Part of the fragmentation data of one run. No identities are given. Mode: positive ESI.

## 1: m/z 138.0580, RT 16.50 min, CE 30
mz,intensity
120.0477,100
96.9956,33
96.0116,7
78.9851,7
120.0113,7
138.0551,6
121.1013,3

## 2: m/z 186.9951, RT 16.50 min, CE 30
mz,intensity
104.9927,100

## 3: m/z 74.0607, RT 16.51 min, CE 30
mz,intensity
56.0502,100
74.0607,88
57.0342,50
70.0657,5

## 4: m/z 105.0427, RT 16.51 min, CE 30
mz,intensity
54.0381,100
66.9472,89
54.9745,79

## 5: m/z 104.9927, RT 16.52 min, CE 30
mz,intensity
79.0546,100
57.9626,79

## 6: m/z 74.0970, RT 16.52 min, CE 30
mz,intensity
74.0970,100
56.0502,16
57.0342,7
57.0454,1

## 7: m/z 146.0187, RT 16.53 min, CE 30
mz,intensity
57.0342,100
87.0445,63
86.0604,50
122.9697,49
128.0710,46
98.0603,45
110.0600,36
74.0383,32
88.0760,31
90.9975,31
113.9165,31

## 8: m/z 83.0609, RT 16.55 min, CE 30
mz,intensity
83.0609,100
56.0502,4
55.0549,1
55.0298,1

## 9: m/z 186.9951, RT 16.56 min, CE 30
mz,intensity
104.9926,100

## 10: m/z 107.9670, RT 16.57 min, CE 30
mz,intensity
81.0453,100
80.0500,32

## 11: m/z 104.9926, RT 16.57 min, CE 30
mz,intensity
92.0143,100
58.0655,81

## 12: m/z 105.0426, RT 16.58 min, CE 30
mz,intensity
79.6305,100
70.6942,95
81.1791,86
91.7875,82
73.0878,81

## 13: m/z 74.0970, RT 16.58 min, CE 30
mz,intensity
74.0970,100
56.0501,14
57.0341,7
57.0453,1
70.0657,1

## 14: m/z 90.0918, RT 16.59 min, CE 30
mz,intensity
72.0814,100
90.0918,55
70.0657,8
55.0549,2

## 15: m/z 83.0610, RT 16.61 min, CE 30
mz,intensity
83.0610,100
56.0502,4

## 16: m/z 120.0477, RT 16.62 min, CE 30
mz,intensity
120.0478,100
96.0116,27
96.9956,5
102.0373,3
78.0011,2
78.9851,2
100.0218,1
102.0917,1
110.0603,1
92.0498,1

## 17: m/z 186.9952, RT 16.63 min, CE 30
mz,intensity
104.9926,100

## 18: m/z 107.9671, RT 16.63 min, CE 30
mz,intensity
81.0452,100
80.0500,33
101.0852,17

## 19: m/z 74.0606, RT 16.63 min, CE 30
mz,intensity
56.0502,100
74.0606,93
57.0342,47
57.0454,9
70.0656,3

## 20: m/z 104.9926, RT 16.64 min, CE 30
mz,intensity
65.6082,100
91.2198,98
54.6232,97
52.0931,96
63.4974,92
64.2123,92
94.8820,88
89.5917,85
69.4289,81
72.1368,81
93.3460,80
96.2616,80

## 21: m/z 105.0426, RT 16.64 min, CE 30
mz,intensity
72.9029,100
55.9084,89
54.0812,84

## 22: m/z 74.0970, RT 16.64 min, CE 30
mz,intensity
74.0971,100
56.0502,14
57.0342,7
70.0657,1

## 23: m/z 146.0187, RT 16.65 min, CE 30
mz,intensity
57.0341,100
87.0444,75
86.0605,60
119.1121,30

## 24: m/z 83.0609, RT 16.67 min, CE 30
mz,intensity
83.0609,100
56.0502,4
55.0298,1
55.0549,1

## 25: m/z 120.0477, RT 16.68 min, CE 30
mz,intensity
120.0478,100
96.0116,26
96.9956,6
102.0374,4
78.0012,2
100.0219,1
78.9851,1
110.0604,1
102.0917,1

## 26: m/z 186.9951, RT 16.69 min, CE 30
mz,intensity
104.9927,100

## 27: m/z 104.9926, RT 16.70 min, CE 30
mz,intensity
79.0545,100
73.0068,94
69.9367,90

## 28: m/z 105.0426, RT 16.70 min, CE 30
mz,intensity
61.0848,100
70.0240,98
79.0547,95
85.8853,84
87.9665,81

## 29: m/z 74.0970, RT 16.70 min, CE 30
mz,intensity
74.0970,100
56.0502,14
57.0342,7
57.0453,1
70.0656,1

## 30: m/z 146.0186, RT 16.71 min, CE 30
mz,intensity
57.0341,100
87.0445,71
128.0706,61
86.0605,60
121.9471,30
56.0501,30
96.0976,28
139.0466,26
58.0014,25

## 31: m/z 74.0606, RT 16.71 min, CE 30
mz,intensity
56.0502,100
74.0606,95
57.0341,52
70.0657,4

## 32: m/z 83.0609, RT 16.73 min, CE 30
mz,intensity
83.0610,100
56.0502,5
55.0549,1
55.0298,1

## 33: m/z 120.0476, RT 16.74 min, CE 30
mz,intensity
120.0478,100
96.0116,26
96.9956,6
102.0373,4
78.0011,2
100.0218,1
78.9852,1
110.0602,1
102.0917,1
92.0499,1

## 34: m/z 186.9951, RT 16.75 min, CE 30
mz,intensity
104.9927,100

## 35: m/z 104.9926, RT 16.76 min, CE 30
mz,intensity
63.3225,100
88.5571,90
95.1869,89
69.2673,80
72.2798,78
59.2416,77
54.8638,77
70.5740,74

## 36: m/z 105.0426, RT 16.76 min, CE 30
mz,intensity
60.0815,100
56.9786,87
61.0440,83

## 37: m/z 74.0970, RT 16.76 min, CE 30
mz,intensity
74.0971,100
56.0502,16
57.0342,8
57.0454,1
70.0657,1

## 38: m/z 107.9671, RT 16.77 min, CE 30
mz,intensity
81.0452,100
80.0501,32
86.0845,19
96.8984,18

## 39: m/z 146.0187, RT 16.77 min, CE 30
mz,intensity
87.0444,100
57.0341,89
128.0705,59
86.0604,56
72.0449,37
111.0549,32
124.9778,31
82.0658,28
76.8893,28

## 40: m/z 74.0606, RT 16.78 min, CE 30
mz,intensity
56.0502,100
74.0607,86
57.0342,49
57.0454,9
70.0656,4

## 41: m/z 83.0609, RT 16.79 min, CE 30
mz,intensity
83.0609,100
56.0502,4

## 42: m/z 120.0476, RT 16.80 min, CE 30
mz,intensity
120.0477,100
96.0116,26
96.9956,5
102.0373,3
78.0010,2
100.0217,1
78.9852,1
102.0917,1
110.0603,1

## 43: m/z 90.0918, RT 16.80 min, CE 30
mz,intensity
72.0814,100
90.0918,51
70.0657,6
55.0549,2

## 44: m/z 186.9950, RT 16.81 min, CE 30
mz,intensity
104.9926,100

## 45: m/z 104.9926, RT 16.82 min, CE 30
mz,intensity
61.0848,100
79.0546,67
101.0142,61
59.0691,55
94.1314,52

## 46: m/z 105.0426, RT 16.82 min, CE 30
mz,intensity
79.0545,100
84.0104,88

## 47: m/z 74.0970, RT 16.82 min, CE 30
mz,intensity
74.0971,100
56.0502,14
57.0342,7
57.0454,1
70.0657,1

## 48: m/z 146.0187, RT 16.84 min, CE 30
mz,intensity
87.0445,100
57.0342,65
86.0605,62
128.0706,52
93.0192,32
121.1133,28
98.0605,27

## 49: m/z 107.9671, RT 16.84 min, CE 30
mz,intensity
81.0453,100
59.9261,14
104.9925,13
80.0499,13

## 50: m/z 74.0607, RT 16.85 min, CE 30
mz,intensity
56.0502,100
74.0606,85
57.0341,52
57.0454,8
70.0657,4

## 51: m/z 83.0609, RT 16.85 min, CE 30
mz,intensity
83.0609,100
56.0501,5
55.0549,1
55.0298,1

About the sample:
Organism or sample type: Mus musculus
Acquired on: Thermo Q Exactive HF-X Orbitrap
Run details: treatment: fed (control); extract: acetonitrile/methanol/water 4/4/2; genotype: wild type; material: Liver; method: HILIC positive mode; chromatography: HILIC; Merck ZIC-HILIC (2.1x100 mm, 3.5 μm)
Project: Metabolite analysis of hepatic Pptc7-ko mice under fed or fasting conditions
